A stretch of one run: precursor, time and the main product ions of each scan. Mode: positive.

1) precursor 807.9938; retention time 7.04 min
#1 184.073:496
#2 185.077:49
#3 603.542:17
#4 625.516:60
#5 749.506:63
#6 786.600:793
#7 787.605:999
#8 788.604:332

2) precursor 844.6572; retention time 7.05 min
#1 184.073:120
#2 786.599:999
#3 844.651:152

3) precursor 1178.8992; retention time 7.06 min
#1 184.073:70
#2 760.587:125
#3 761.589:70
#4 782.556:15
#5 783.577:13
#6 784.591:46
#7 785.598:15
#8 786.602:999
#9 787.606:118
#10 788.599:32
#11 809.593:22
#12 810.598:124
#13 811.612:74

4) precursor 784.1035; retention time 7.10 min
#1 125.000:25
#2 184.074:999
#3 185.077:48
#4 758.570:20
#5 760.591:21
#6 761.589:23
#7 763.588:21
#8 780.549:27

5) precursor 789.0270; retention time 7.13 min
#1 86.097:18
#2 125.000:42
#3 184.073:999
#4 185.077:316
#5 186.078:126
#6 774.602:20
#7 786.075:32
#8 786.599:27

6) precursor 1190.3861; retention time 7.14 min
#1 184.073:69
#2 259.168:43
#3 749.507:52
#4 774.598:95
#5 782.574:25
#6 786.599:999
#7 787.605:153
#8 788.602:32
#9 808.583:958
#10 809.586:101
#11 810.598:66
#12 1061.627:24
#13 1173.743:27
#14 1190.382:362

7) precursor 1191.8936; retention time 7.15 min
#1 184.074:87
#2 259.170:62
#3 775.603:21
#4 786.600:999
#5 787.605:568
#6 788.605:108
#7 808.577:143
#8 809.588:179
#9 810.598:522
#10 811.604:219
#11 1062.643:24
#12 1118.704:50
#13 1174.759:61
#14 1191.887:192

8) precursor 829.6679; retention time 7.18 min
#1 184.073:220
#2 185.077:12
#3 463.329:8
#4 465.346:16
#5 770.607:10
#6 771.612:128
#7 811.666:12
#8 827.036:7
#9 829.676:999

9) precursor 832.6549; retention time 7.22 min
#1 146.982:13
#2 184.074:159
#3 627.536:29
#4 649.515:325
#5 773.508:309
#6 774.602:999
#7 811.607:15
#8 812.623:17

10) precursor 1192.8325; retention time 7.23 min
#1 259.170:999
#2 534.525:83
#3 786.602:329
#4 787.607:164
#5 812.617:205
#6 813.618:103
#7 841.526:81
#8 897.591:118
#9 951.525:69
#10 1007.588:497
#11 1063.649:768
#12 1101.708:58
#13 1119.716:624
#14 1175.778:340

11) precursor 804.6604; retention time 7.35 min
#1 184.073:164
#2 642.599:11
#3 663.569:32
#4 746.606:999
#5 804.651:395

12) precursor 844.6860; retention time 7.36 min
#1 184.074:122
#2 682.636:17
#3 786.602:999

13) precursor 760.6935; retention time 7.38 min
#1 86.098:14
#2 125.000:37
#3 184.074:999
#4 185.077:261
#5 742.629:92
#6 758.189:51

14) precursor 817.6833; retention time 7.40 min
#1 184.073:325
#2 185.076:14
#3 465.346:16
#4 758.514:22
#5 758.548:18
#6 758.587:11
#7 759.637:999
#8 817.672:914

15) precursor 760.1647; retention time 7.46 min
#1 86.099:14
#2 125.001:27
#3 184.074:999
#4 185.077:42
#5 741.622:13
#6 742.648:13
#7 757.181:13

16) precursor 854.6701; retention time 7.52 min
#1 184.074:107
#2 796.621:999
#3 854.672:159

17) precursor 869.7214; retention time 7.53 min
#1 184.073:165
#2 810.597:17
#3 811.586:47
#4 811.667:999
#5 869.718:195

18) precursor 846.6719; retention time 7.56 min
#1 184.074:109
#2 788.616:999
#3 846.665:198

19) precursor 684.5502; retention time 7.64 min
#1 293.229:34
#2 311.243:34
#3 337.281:24
#4 339.291:314
#5 341.019:32
#6 341.306:170
#7 383.318:111
#8 385.272:31
#9 411.317:21
#10 649.524:133
#11 649.578:999
#12 667.523:86
#13 667.587:95
#14 684.557:385

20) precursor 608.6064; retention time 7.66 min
#1 59.064:152
#2 177.116:17
#3 218.023:19
#4 414.410:26
#5 495.274:29
#6 496.270:145
#7 552.331:90
#8 552.355:30
#9 573.470:47
#10 573.497:39
#11 608.606:999

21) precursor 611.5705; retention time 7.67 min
#1 263.237:18
#2 264.240:19
#3 311.258:45
#4 312.261:55
#5 313.274:261
#6 314.278:260
#7 337.273:182
#8 338.278:259
#9 339.289:61
#10 340.295:74
#11 355.071:15
#12 356.071:24
#13 576.507:999
#14 594.519:66

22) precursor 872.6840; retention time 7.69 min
#1 184.073:126
#2 813.571:11
#3 814.632:999

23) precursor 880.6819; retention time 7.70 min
#1 184.073:93
#2 217.020:13
#3 685.427:29
#4 686.437:158
#5 795.633:38
#6 822.635:999
#7 880.684:207

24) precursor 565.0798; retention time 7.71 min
#1 116.966:36
#2 134.976:12
#3 195.036:287
#4 268.952:30
#5 310.997:26
#6 329.009:154
#7 353.039:49
#8 371.055:999

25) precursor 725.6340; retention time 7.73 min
#1 59.063:116
#2 542.494:25
#3 608.401:40
#4 609.397:37
#5 643.516:78
#6 643.543:16
#7 663.493:95
#8 664.482:17
#9 665.471:106
#10 666.492:28
#11 667.397:11
#12 723.286:17
#13 723.353:23
#14 725.631:999

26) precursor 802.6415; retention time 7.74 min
#1 184.073:999
#2 185.075:215
#3 186.077:140
#4 491.251:39
#5 604.598:82
#6 622.612:315
#7 640.619:640
#8 661.545:32
#9 661.564:35
#10 744.591:69
#11 749.471:34
#12 759.529:256
#13 784.661:192
#14 800.065:33

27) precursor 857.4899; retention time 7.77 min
#1 184.073:157
#2 195.036:168
#3 781.638:10
#4 781.679:13
#5 798.641:23
#6 799.663:999
#7 857.486:285

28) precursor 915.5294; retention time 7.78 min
#1 59.063:42
#2 195.036:99
#3 253.090:293
#4 721.509:999
#5 721.642:17
#6 774.589:18
#7 800.662:16
#8 811.602:11
#9 821.653:13
#10 833.599:21
#11 857.479:94
#12 857.625:26
#13 857.654:15

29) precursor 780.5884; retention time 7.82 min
#1 146.983:6
#2 184.071:13
#3 294.317:7
#4 307.301:9
#5 389.304:287
#6 392.291:130
#7 466.334:7
#8 512.311:19
#9 597.486:32
#10 639.570:89
#11 721.473:40
#12 722.583:5
#13 762.577:6
#14 780.584:999

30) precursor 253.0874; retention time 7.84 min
#1 59.063:451
#2 88.937:28
#3 114.952:24
#4 116.968:625
#5 134.979:55
#6 152.989:18
#7 195.036:999
#8 253.090:93

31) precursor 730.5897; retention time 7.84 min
#1 59.062:24
#2 184.075:46
#3 265.256:14
#4 294.315:53
#5 307.301:62
#6 313.276:17
#7 339.290:999
#8 367.325:32
#9 392.294:532
#10 420.331:23
#11 462.285:29
#12 466.323:17
#13 589.557:326
#14 712.553:77

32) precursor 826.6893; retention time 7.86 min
#1 184.074:999
#2 185.077:165
#3 186.079:44
#4 264.268:116
#5 616.609:59
#6 628.598:252
#7 630.620:66
#8 646.612:275
#9 767.560:139
#10 768.586:361
#11 808.666:738
#12 814.686:58
#13 815.697:78
#14 816.689:69

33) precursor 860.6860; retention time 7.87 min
#1 184.073:125
#2 626.580:14
#3 652.612:14
#4 677.540:25
#5 750.568:19
#6 776.609:12
#7 801.109:13
#8 801.543:30
#9 801.599:16
#10 801.658:22
#11 802.633:999
#12 809.645:58
#13 830.634:69
#14 835.659:39

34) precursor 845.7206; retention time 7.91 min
#1 184.074:189
#2 787.584:15
#3 787.667:999
#4 845.720:143

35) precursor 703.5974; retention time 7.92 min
#1 59.063:290
#2 86.097:45
#3 163.108:41
#4 184.073:999
#5 341.307:159
#6 402.267:43
#7 429.367:312
#8 535.458:149
#9 643.014:55
#10 668.545:844

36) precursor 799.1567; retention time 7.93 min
#1 184.073:999
#2 217.019:173
#3 411.043:268
#4 587.064:59
#5 605.069:104
#6 626.581:91
#7 627.595:100
#8 750.581:327
#9 751.574:189
#10 787.633:55
#11 787.672:557
#12 788.612:52
#13 788.675:554
#14 799.154:159

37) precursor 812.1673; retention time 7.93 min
#1 184.073:999
#2 626.584:209
#3 631.614:214
#4 750.577:300
#5 751.576:182
#6 752.585:164
#7 776.589:242
#8 777.596:151
#9 787.672:556
#10 788.674:575
#11 793.675:604
#12 809.652:840
#13 810.654:749
#14 812.166:226

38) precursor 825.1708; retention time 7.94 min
#1 184.073:823
#2 185.077:49
#3 652.607:126
#4 653.613:139
#5 776.597:374
#6 777.604:131
#7 810.641:39
#8 811.087:39
#9 813.684:999
#10 814.610:39
#11 814.686:800
#12 819.651:45
#13 820.153:70
#14 825.167:292

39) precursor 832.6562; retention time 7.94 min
#1 184.073:97
#2 612.596:7
#3 649.517:16
#4 772.133:7
#5 773.509:11
#6 774.636:690
#7 832.665:999

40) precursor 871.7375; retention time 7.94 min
#1 184.074:175
#2 813.608:11
#3 813.685:999
#4 871.739:138

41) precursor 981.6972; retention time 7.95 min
#1 184.073:131
#2 787.669:999
#3 981.692:235

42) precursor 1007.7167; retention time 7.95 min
#1 184.073:126
#2 813.685:999
#3 1007.710:238

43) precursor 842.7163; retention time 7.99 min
#1 59.062:20
#2 184.073:243
#3 185.076:34
#4 264.273:15
#5 604.602:24
#6 662.631:18
#7 680.660:15
#8 766.653:55
#9 766.679:28
#10 783.579:26
#11 784.584:999
#12 784.681:18
#13 824.700:44
#14 836.657:20

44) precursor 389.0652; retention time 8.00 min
#1 114.954:10
#2 116.968:274
#3 134.978:41
#4 152.989:22
#5 195.037:999
#6 329.008:20
#7 371.058:184
#8 389.066:57

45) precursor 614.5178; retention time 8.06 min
#1 313.274:143
#2 314.278:259
#3 315.280:159
#4 339.290:144
#5 340.293:266
#6 341.296:206
#7 577.519:33
#8 578.523:47
#9 579.526:999
#10 597.534:77

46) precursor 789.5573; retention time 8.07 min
#1 116.967:23
#2 125.000:18
#3 184.074:999
#4 185.076:113
#5 186.078:39
#6 195.037:443
#7 771.661:26
#8 787.150:17
#9 789.562:92

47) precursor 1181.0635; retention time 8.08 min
#1 313.275:232
#2 339.291:188
#3 551.503:693
#4 560.493:11
#5 569.516:36
#6 577.517:734
#7 586.541:217
#8 595.532:127
#9 612.556:999
#10 852.639:13
#11 883.677:18
#12 1181.059:119

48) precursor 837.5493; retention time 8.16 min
#1 184.073:54
#2 217.019:242
#3 643.526:999
#4 653.603:70
#5 654.610:273
#6 777.590:54
#7 778.603:814
#8 823.669:45
#9 824.669:54
#10 837.559:379

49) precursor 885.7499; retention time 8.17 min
#1 184.074:115
#2 766.590:13
#3 825.676:81
#4 826.668:34
#5 827.685:999

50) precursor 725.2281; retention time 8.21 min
#1 59.062:151
#2 116.970:9
#3 195.036:260
#4 427.011:63
#5 445.018:13
#6 448.996:16
#7 603.029:54
#8 621.041:155
#9 643.525:363
#10 664.992:48
#11 665.020:22
#12 666.475:14
#13 666.493:16
#14 725.228:999

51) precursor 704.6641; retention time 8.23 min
#1 59.063:113
#2 184.073:103
#3 185.078:17
#4 185.091:6
#5 610.595:11
#6 628.588:7
#7 628.613:33
#8 646.638:11
#9 702.430:16
#10 704.664:999

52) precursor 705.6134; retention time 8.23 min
#1 59.063:999
#2 122.080:82
#3 175.119:98
#4 184.076:344
#5 185.069:50
#6 185.083:50

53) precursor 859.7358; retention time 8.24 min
#1 184.073:160
#2 801.683:999
#3 859.730:174

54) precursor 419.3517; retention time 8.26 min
#1 57.072:105
#2 71.086:18
#3 107.051:749
#4 121.061:175
#5 127.147:156
#6 149.022:379
#7 149.060:542
#8 162.944:53
#9 167.069:160
#10 275.155:46
#11 275.162:115
#12 293.177:95
#13 419.348:999

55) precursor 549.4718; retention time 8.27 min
#1 107.050:202
#2 108.053:55
#3 149.060:467
#4 150.063:171
#5 163.112:75
#6 164.115:36
#7 167.070:266
#8 168.074:91
#9 219.175:33
#10 419.352:312
#11 420.356:862
#12 475.415:180
#13 476.418:999
#14 532.480:200

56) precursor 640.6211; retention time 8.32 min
#1 195.035:44
#2 282.280:32
#3 337.273:39
#4 338.280:47
#5 339.285:78
#6 340.294:109
#7 341.299:120
#8 342.308:48
#9 343.308:42
#10 604.601:62
#11 605.540:947
#12 622.611:385
#13 623.551:51
#14 640.620:999

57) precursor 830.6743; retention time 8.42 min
#1 184.074:999
#2 185.076:149
#3 195.037:95
#4 632.634:72
#5 650.644:475
#6 668.655:681
#7 689.594:82
#8 764.592:167
#9 772.611:269
#10 778.604:171
#11 787.563:224
#12 795.682:106
#13 812.690:113
#14 823.668:618

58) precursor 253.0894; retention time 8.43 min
#1 59.063:429
#2 88.938:21
#3 114.953:25
#4 116.968:653
#5 134.979:54
#6 152.989:17
#7 195.036:999
#8 253.090:105

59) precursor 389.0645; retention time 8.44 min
#1 116.968:244
#2 134.978:34
#3 152.988:16
#4 195.036:999
#5 329.006:10
#6 371.055:189
#7 389.067:58

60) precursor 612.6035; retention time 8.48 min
#1 135.116:17
#2 264.270:146
#3 313.276:426
#4 339.289:471
#5 341.289:21
#6 575.688:36
#7 577.519:999
#8 577.568:49
#9 579.526:94
#10 594.603:95
#11 595.480:27
#12 595.522:159
#13 612.608:300

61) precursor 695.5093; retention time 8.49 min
#1 295.195:109
#2 313.206:23
#3 323.225:170
#4 341.239:27
#5 369.232:20
#6 397.261:19
#7 575.475:10
#8 579.462:20
#9 579.542:11
#10 580.535:320
#11 635.489:422
#12 653.485:18
#13 653.530:11
#14 695.513:999

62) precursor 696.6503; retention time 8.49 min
#1 83.088:13
#2 100.113:358
#3 295.193:50
#4 296.197:28
#5 311.294:14
#6 323.228:54
#7 324.230:53
#8 341.250:9
#9 342.240:9
#10 580.463:20
#11 581.543:100
#12 635.488:19
#13 636.492:214
#14 696.645:999

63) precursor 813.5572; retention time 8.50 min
#1 184.073:999
#2 217.018:584
#3 264.267:38
#4 265.274:28
#5 615.624:32
#6 619.525:869
#7 633.637:103
#8 651.639:20
#9 795.687:371
#10 811.062:21
#11 813.555:230

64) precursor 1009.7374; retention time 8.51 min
#1 184.073:122
#2 413.269:16
#3 619.524:11
#4 654.611:12
#5 778.600:12
#6 797.682:10
#7 815.699:999
#8 1009.728:192

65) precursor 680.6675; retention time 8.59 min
#1 59.063:140
#2 383.314:44
#3 407.318:48
#4 495.265:33
#5 547.462:10
#6 551.326:29
#7 575.503:44
#8 604.599:35
#9 607.389:49
#10 620.528:9
#11 621.536:12
#12 662.637:10
#13 663.451:160
#14 680.665:999

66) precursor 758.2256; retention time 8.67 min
#1 147.064:13
#2 184.073:245
#3 207.038:12
#4 221.083:23
#5 281.052:133
#6 295.102:17
#7 299.064:25
#8 326.967:16
#9 341.019:79
#10 355.072:55
#11 415.038:55
#12 429.089:85
#13 503.107:127
#14 758.220:999

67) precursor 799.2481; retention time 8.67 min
#1 59.063:26
#2 184.074:24
#3 217.018:489
#4 393.037:19
#5 411.048:999
#6 587.057:34
#7 587.083:10
#8 605.077:305
#9 799.247:256

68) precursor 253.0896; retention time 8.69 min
#1 59.063:492
#2 88.938:28
#3 114.953:27
#4 116.969:747
#5 134.979:56
#6 152.992:32
#7 195.038:999
#8 253.093:87

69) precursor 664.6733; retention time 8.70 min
#1 59.063:137
#2 264.270:20
#3 278.290:28
#4 279.289:59
#5 280.288:22
#6 496.263:21
#7 552.350:26
#8 608.392:32
#9 628.629:32
#10 629.534:48
#11 646.615:75
#12 646.644:249
#13 647.544:37
#14 664.669:999

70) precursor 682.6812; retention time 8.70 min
#1 59.063:184
#2 60.064:11
#3 265.269:8
#4 369.352:8
#5 588.600:8
#6 606.617:16
#7 619.619:63
#8 624.642:29
#9 637.645:9
#10 647.567:13
#11 665.461:19
#12 665.492:10
#13 680.506:17
#14 682.677:999

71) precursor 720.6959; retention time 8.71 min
#1 59.063:82
#2 184.072:39
#3 278.291:6
#4 579.531:147
#5 579.570:9
#6 605.529:12
#7 619.535:24
#8 633.645:12
#9 635.528:6
#10 635.541:12
#11 635.572:12
#12 644.637:58
#13 662.681:9
#14 720.694:999

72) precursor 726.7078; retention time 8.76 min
#1 59.063:90
#2 453.357:37
#3 551.504:27
#4 611.531:28
#5 638.642:17
#6 644.623:17
#7 650.660:17
#8 667.484:90
#9 668.631:53
#10 668.672:18
#11 685.438:18
#12 690.681:48
#13 709.639:24
#14 726.706:999

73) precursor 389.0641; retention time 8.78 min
#1 116.968:264
#2 134.979:42
#3 152.987:21
#4 195.036:999
#5 329.007:16
#6 371.055:208
#7 389.065:67

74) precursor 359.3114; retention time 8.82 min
#1 57.069:152
#2 59.063:181
#3 116.972:73
#4 217.019:272
#5 238.999:352
#6 257.963:216
#7 267.264:220
#8 298.999:116
#9 299.014:726
#10 341.304:497
#11 342.091:999
#12 342.102:786
#13 342.215:373

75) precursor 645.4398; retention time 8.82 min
#1 286.284:11
#2 341.304:140
#3 342.308:290
#4 343.311:309
#5 344.312:156
#6 401.225:12
#7 439.274:16
#8 589.368:20
#9 608.560:52
#10 609.581:105
#11 610.574:660
#12 627.620:14
#13 628.592:44
#14 645.442:999

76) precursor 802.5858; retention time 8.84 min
#1 179.002:18
#2 184.073:458
#3 185.077:55
#4 267.269:100
#5 285.278:23
#6 341.305:509
#7 359.315:714
#8 427.251:999
#9 483.385:208
#10 767.550:37
#11 784.685:24
#12 785.558:100
#13 802.587:192

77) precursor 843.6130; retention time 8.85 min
#1 59.063:94
#2 184.073:395
#3 217.018:702
#4 218.021:183
#5 647.551:85
#6 648.557:350
#7 649.563:999
#8 663.528:42
#9 723.561:84
#10 724.533:55
#11 783.588:38
#12 785.588:146
#13 785.612:40
#14 807.532:60

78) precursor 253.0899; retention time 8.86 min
#1 59.063:463
#2 88.938:23
#3 114.952:26
#4 116.968:702
#5 134.978:57
#6 152.989:26
#7 195.037:999
#8 253.091:100

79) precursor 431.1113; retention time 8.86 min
#1 116.969:145
#2 134.977:17
#3 195.036:603
#4 237.083:999

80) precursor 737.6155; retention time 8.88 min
#1 59.063:89
#2 195.001:54
#3 431.278:40
#4 579.541:370
#5 612.251:240
#6 632.661:146
#7 702.565:513
#8 720.540:130
#9 737.621:999

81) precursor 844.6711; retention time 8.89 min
#1 116.968:15
#2 184.074:133
#3 185.077:14
#4 195.036:193
#5 217.019:8
#6 573.486:9
#7 607.555:26
#8 649.558:6
#9 650.567:26
#10 786.597:68
#11 786.626:22
#12 826.741:9
#13 844.683:999

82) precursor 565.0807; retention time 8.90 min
#1 116.969:18
#2 195.036:222
#3 268.951:21
#4 310.997:43
#5 329.008:115
#6 353.039:15
#7 371.054:999
#8 565.078:99

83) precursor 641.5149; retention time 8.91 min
#1 195.036:51
#2 253.095:29
#3 267.268:32
#4 285.288:33
#5 341.305:215
#6 371.051:32
#7 371.071:32
#8 389.064:71
#9 565.086:47
#10 606.557:170
#11 607.567:999
#12 616.113:25
#13 623.642:82
#14 624.569:33

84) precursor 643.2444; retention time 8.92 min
#1 267.269:29
#2 268.272:14
#3 285.279:10
#4 341.305:416
#5 342.309:264
#6 606.617:21
#7 607.563:568
#8 608.567:999
#9 625.572:16
#10 626.579:41

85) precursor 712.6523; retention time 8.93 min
#1 59.064:7
#2 70.065:11
#3 88.076:288
#4 88.108:16
#5 239.236:15
#6 439.356:10
#7 523.455:16
#8 676.651:19
#9 694.672:168
#10 712.647:999

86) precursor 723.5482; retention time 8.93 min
#1 322.193:6
#2 323.227:231
#3 341.235:49
#4 341.308:7
#5 379.253:23
#6 397.255:6
#7 397.270:10
#8 603.516:7
#9 607.489:13
#10 663.521:365
#11 706.499:26
#12 723.542:999

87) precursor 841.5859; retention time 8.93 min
#1 184.074:49
#2 217.018:594
#3 647.556:999
#4 783.545:11
#5 823.715:10
#6 841.587:760

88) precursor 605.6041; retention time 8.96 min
#1 71.090:50
#2 195.031:46
#3 195.040:82
#4 217.018:999
#5 217.106:58
#6 218.025:53
#7 265.271:75
#8 335.183:72
#9 411.047:750
#10 411.367:66
#11 412.059:133
#12 545.333:46
#13 570.403:47
#14 603.614:64

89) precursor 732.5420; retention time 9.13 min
#1 107.969:24
#2 184.072:57
#3 193.017:11
#4 329.245:18
#5 330.244:16
#6 647.557:999
#7 650.567:14
#8 669.528:13
#9 670.544:99
#10 672.617:11
#11 674.650:21
#12 715.591:25
#13 732.538:793

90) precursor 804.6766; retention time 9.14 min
#1 184.073:128
#2 493.429:12
#3 495.443:17
#4 521.463:14
#5 573.495:12
#6 575.502:18
#7 601.517:7
#8 621.483:34
#9 647.559:22
#10 648.552:5
#11 661.577:18
#12 745.485:35
#13 746.591:9
#14 804.683:999

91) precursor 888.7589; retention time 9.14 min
#1 573.489:63
#2 575.503:119
#3 589.473:58
#4 590.489:58
#5 591.488:106
#6 597.486:142
#7 599.510:56
#8 601.512:69
#9 615.494:46
#10 828.529:78
#11 830.698:71
#12 853.726:999
#13 871.721:76
#14 888.756:962

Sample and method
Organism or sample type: Homo sapiens
Method: positive mode QTOF
Clinical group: bipolar disorder (type I)
Material: fasted plasma
Data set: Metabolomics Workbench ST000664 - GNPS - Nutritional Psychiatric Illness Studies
